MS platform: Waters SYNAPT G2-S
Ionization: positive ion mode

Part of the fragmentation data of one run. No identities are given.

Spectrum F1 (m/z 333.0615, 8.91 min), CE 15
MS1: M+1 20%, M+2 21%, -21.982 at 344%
132.0447 41
166.0288 46
172.9322 51
182.8742 76
196.0332 84
230.1196 68
246.9010 100
249.9916 97
316.1994 54

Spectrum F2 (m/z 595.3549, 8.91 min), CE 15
117.0708 13
121.0618 8
151.1486 10
309.9243 12
323.0049 18
328.3467 10
357.9050 12
367.8247 11
381.8652 13
390.2208 20
393.8560 15
398.0922 18
436.1925 13
462.8394 9
481.7842 9
509.9653 9
538.2220 14
541.1356 11
542.5543 15
560.8337 12
595.3496 100

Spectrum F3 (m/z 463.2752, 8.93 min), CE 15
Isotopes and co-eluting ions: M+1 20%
139.9314 6
140.8390 6
142.0567 7
146.9895 6
206.9939 6
247.2968 10
252.2566 7
266.1754 6
270.9010 7
274.9648 7
286.3345 6
287.1166 15
288.2663 6
300.2022 8
302.7398 9
326.7565 7
334.7539 8
335.0415 6
351.0977 7
352.1079 6
353.0244 10
372.8937 7
378.1888 7
380.2397 10
404.4926 11
411.4439 8
419.4812 7
421.3993 7
431.4405 7
438.5100 8
438.9572 6
441.3801 8
441.8951 7
444.5132 6
447.2782 7
463.2758 100

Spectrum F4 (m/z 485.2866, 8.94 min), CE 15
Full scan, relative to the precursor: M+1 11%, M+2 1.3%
201.1171 14
202.8572 16
219.1902 17
223.2380 12
239.1271 17
253.0696 13
259.1093 11
261.0375 17
267.7158 20
304.1458 27
306.9563 14
321.7438 15
332.4072 11
343.6608 18
349.3244 11
355.1484 11
376.7443 14
406.3289 58
421.4316 12
426.7061 16
429.3232 25
433.7726 15
446.9971 14
464.0427 18
466.0624 12
485.2848 100

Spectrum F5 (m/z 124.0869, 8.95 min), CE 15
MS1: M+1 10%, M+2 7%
115.8470 39
124.0850 100

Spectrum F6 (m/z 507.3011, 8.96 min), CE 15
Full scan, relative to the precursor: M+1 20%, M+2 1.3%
116.0707 32
168.8937 29
240.0060 46
249.1835 27
279.7563 51
312.1245 63
367.7357 31
383.1172 34
387.3115 32
413.0316 36
428.9828 34
430.0389 41
433.3931 25
438.3409 32
462.3775 24
463.7369 29
467.3771 34
471.1049 25
495.5723 39
507.3001 100

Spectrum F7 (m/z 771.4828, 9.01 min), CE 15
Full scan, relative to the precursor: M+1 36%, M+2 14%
140.8696 19
160.0121 8
184.0673 9
345.0603 14
376.3164 10
520.4715 8
562.6396 7
572.1788 19
581.7012 8
631.9263 8
672.1965 9
720.6335 7
725.0166 8
725.0334 8
731.9261 6
736.4178 14
771.4774 100
771.4935 89

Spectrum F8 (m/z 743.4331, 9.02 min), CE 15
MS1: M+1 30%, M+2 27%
184.8847 13
220.9329 15
247.9239 14
285.7930 26
326.8201 14
353.3050 16
356.0511 14
362.8223 35
387.3138 22
452.7798 16
529.8043 47
620.0060 13
629.0025 17
661.3123 13
678.4285 22
700.5564 25
716.1249 29
743.4364 100

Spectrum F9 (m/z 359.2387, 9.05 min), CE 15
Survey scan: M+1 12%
208.1647 17
359.2410 100

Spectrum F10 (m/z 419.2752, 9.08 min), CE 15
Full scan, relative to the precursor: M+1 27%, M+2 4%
156.0565 2
184.0186 4
218.1973 2
251.3123 3
265.9523 4
266.9498 2
271.2850 2
287.6937 2
289.0684 2
293.1370 13
294.1440 5
295.1486 2
319.0866 3
326.2589 3
345.1315 2
351.1723 3
361.7331 3
372.3265 2
380.2140 4
410.3551 2
415.9349 3
419.2749 100

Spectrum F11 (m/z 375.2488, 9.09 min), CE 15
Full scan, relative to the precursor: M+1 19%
135.0934 8
184.8895 20
188.8932 5
204.2104 6
249.9433 8
293.1455 11
306.9842 5
362.7383 7
375.2471 100

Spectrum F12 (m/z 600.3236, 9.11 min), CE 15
211.0280 22
252.8911 19
256.8867 21
285.8428 18
310.1875 55
330.2915 34
331.1683 31
396.1155 30
399.3322 40
430.3405 41
441.3200 21
450.8148 19
463.2440 32
471.0140 39
476.8567 21
480.7311 19
501.4405 34
508.9671 36
524.2118 19
528.4094 44
533.6972 34
551.2944 30
565.3341 46
593.8401 23
600.3193 100

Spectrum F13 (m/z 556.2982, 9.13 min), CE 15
117.0923 9
148.0063 9
176.0847 9
180.9730 9
189.1851 12
189.7892 12
190.8124 12
217.9576 100
226.9374 11
248.7631 10
289.1742 10
310.2161 12
311.0871 10
311.3006 12
311.3707 9
333.0604 9
333.2932 9
354.6998 9
359.8470 18
367.0970 10
370.8036 13
413.4083 9
425.2260 10
430.4498 9
446.1263 9
449.0393 9
467.1454 10
467.1914 10
472.1284 9
485.8700 24
498.1667 12
506.7112 19
520.9178 14
530.3189 15
541.8354 12
556.2964 11

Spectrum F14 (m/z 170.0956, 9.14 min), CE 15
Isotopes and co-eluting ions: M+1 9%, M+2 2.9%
113.2738 45
145.4489 100
170.0984 74

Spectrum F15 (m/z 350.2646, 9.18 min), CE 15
197.0892 100
325.1465 88

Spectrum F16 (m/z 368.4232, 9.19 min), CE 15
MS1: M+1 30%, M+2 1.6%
168.9971 19
259.8341 22
268.2690 20
307.0454 26
355.0741 28
368.4247 100

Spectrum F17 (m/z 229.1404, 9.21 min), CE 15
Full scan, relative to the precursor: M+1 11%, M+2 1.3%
105.1061 29
106.0686 14
106.8838 15
109.8505 18
111.0710 37
115.8592 53
116.8949 14
126.9203 28
127.0435 26
131.0741 22
133.8920 21
133.9671 35
134.1161 20
137.1382 42
139.8471 15
142.8831 21
146.1007 84
147.0824 39
156.9681 40
158.8810 16
160.8919 15
170.1126 18
174.1266 54
183.0860 15
187.0335 17
201.1570 23
209.0781 34
212.7762 20
213.2179 30
214.8486 18
216.1549 34
222.9890 16
225.1810 16
229.1412 100

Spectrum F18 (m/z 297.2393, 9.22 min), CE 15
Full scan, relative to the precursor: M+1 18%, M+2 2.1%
133.9982 35
148.9823 27
174.8623 33
178.0594 47
204.0807 27
215.0189 32
218.8865 28
266.2762 37
297.2354 100

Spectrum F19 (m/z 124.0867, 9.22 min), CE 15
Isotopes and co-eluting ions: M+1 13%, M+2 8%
104.5879 66
107.0601 31
124.0872 100

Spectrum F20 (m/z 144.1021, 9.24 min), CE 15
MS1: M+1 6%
107.0593 100
144.1046 80

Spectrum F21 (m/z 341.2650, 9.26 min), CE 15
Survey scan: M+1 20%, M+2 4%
105.1348 28
120.0001 28
136.1429 42
143.8136 42
168.9829 41
169.9623 22
176.1953 49
207.8561 31
208.1431 36
208.7770 35
215.8743 28
222.2505 20
228.1736 25
238.8176 36
240.2318 44
248.9716 23
251.0331 25
256.8620 22
258.2858 23
261.1753 22
262.0802 31
265.1870 43
281.0825 23
287.0561 23
288.8344 26
296.3596 21
299.1580 20
306.2494 20
307.1374 30
315.3779 20
317.3001 25
319.2546 35
329.0776 20
331.6953 31
337.9338 53
341.2661 100

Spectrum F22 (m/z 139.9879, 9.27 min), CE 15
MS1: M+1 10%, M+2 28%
103.5503 100
138.4445 62

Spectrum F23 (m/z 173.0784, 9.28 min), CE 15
118.0641 56
119.0727 85
160.0774 100
173.0752 56

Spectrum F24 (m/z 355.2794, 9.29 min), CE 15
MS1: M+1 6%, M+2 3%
109.9926 64
129.0515 82
136.8770 46
154.9711 38
164.8704 100
185.0791 56
201.1141 49
208.9213 67
236.0581 67
255.1508 38
312.1950 87
340.9783 72
355.2763 46

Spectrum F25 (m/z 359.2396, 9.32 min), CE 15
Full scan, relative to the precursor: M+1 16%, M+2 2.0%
117.0685 12
121.1000 10
129.0292 12
148.0687 11
184.8897 10
186.9009 12
231.0830 23
233.0999 10
242.8914 18
300.1685 12
308.1707 16
318.1738 10
326.8396 17
344.4028 9
359.2401 100

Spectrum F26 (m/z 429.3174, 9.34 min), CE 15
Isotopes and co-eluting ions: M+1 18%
122.9192 2
130.9991 2
149.1197 2
155.9646 1
194.0947 1
205.0745 2
205.9940 1
209.9157 2
214.2483 2
236.8681 1
240.1771 1
250.2172 1
252.2284 1
262.8175 2
286.2274 2
303.3114 2
311.2917 1
311.7932 2
315.3020 2
322.9683 2
323.7263 1
330.0479 1
340.3248 1
351.3654 1
352.0580 1
352.1032 1
362.9850 1
367.1540 2
376.1464 1
383.2754 1
383.6522 2
392.6596 1
396.8240 1
417.9299 1
422.3759 1
429.3167 100

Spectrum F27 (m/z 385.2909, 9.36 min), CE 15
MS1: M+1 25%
170.0933 3
224.0384 4
246.8651 3
284.8370 4
309.1014 4
316.2213 3
328.7212 6
365.8044 3
377.8098 3
385.2901 100

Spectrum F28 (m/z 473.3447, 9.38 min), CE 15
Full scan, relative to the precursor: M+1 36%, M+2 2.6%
140.0724 34
184.8893 72
218.1448 53
224.8753 30
240.8817 32
309.2244 49
357.1505 32
361.2378 53
385.2291 68
413.9547 36
466.8528 45
467.0322 30
473.3382 100
473.3518 31

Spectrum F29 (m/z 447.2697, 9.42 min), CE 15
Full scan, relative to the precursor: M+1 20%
143.0813 29
190.0472 27
211.0896 85
233.0763 27
266.3012 62
295.2635 100
312.1459 27
318.1037 40
321.1310 27
358.3126 82
360.7937 29
365.0061 60
371.9462 69
393.9386 36
406.9887 29
414.3226 56
419.7476 25
420.1570 42
426.7477 58

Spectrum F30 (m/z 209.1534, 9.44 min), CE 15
119.0809 45
124.9616 58
149.1101 82
152.1157 45
153.0910 97
169.0795 48
170.0969 100
194.1273 64

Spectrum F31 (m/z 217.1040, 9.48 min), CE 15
109.1150 36
117.0556 33
129.0677 33
134.0675 36
143.0733 43
158.0971 62
171.0663 45
174.0939 76
176.0886 67
188.0680 100
191.1294 100
208.0397 40

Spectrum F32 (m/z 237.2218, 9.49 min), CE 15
100.0395 40
123.1156 64
143.0417 100
147.0995 47
152.9417 30
200.1180 32

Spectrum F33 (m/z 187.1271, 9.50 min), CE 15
129.0417 100
147.0909 74
172.0881 67
172.1121 63

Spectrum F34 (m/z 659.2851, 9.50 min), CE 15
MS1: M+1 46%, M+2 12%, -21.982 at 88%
270.8418 34
310.0152 34
343.7229 45
348.8558 64
352.1485 52
370.7770 100
386.8113 36
386.8365 34
422.7614 43
440.9205 43
447.7067 77
508.0779 39
510.8535 48
520.6390 98
547.7618 32
555.3224 89
558.6713 39
596.8264 50
614.7493 45

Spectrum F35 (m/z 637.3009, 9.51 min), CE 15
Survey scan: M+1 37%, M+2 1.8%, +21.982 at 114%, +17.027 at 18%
109.1029 4
255.2346 9
265.8832 8
283.2623 100
283.2691 32
284.7594 4
297.2782 4
300.7789 3
311.2902 14
320.2263 7
349.0178 4
359.2093 3
386.7789 3
396.7041 3
450.8660 6
593.2811 5
637.2938 4

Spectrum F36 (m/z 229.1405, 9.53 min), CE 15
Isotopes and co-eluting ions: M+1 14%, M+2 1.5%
100.9570 42
103.0386 20
112.9693 21
119.0616 20
123.1011 34
130.0507 19
133.9462 17
138.8358 17
139.1089 14
141.9305 20
144.0789 16
146.0703 13
148.1649 14
154.9523 24
156.0930 26
156.8721 16
157.1432 31
161.1063 15
163.1921 14
166.9873 13
174.8144 26
179.9036 18
183.9150 25
184.1154 17
188.1969 21
189.9131 22
194.0481 28
194.1406 22
195.9403 14
202.9594 32
208.0800 18
211.2249 14
215.1130 13
220.8419 27
229.1402 100

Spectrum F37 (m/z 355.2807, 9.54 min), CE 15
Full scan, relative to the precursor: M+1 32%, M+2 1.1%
128.9523 5
163.0401 5
171.1810 11
190.9215 4
205.0576 5
218.9169 6
235.8099 5
238.0570 7
263.2721 5
287.7152 5
290.2028 6
309.8668 6
312.1522 6
332.7462 17
345.1002 5
347.3030 5
347.3253 9
352.7061 4
355.2800 100

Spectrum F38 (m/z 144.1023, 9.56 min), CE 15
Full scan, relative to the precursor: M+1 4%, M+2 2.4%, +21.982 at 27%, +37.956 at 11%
106.0545 89
144.1038 100

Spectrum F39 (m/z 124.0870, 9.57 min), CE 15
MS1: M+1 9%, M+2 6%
110.0842 100

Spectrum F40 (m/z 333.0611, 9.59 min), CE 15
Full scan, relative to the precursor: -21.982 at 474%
100.0816 36
100.0859 33
115.0364 28
121.1003 42
123.0405 28
127.1412 75
142.0276 27
162.1190 31
175.9267 52
186.9302 41
215.7690 39
222.1607 28
222.7789 47
225.1072 31
225.1687 35
241.2238 31
244.9729 55
245.1284 100
252.9180 33
268.7778 33
269.8353 28
277.2018 40
277.2311 57
284.2101 29
285.9223 27
287.8406 40
288.0843 28
288.9194 64
297.2345 37
298.0778 28
299.3583 39
301.3527 42
304.3325 29
308.9862 31
309.2328 52
321.9742 41
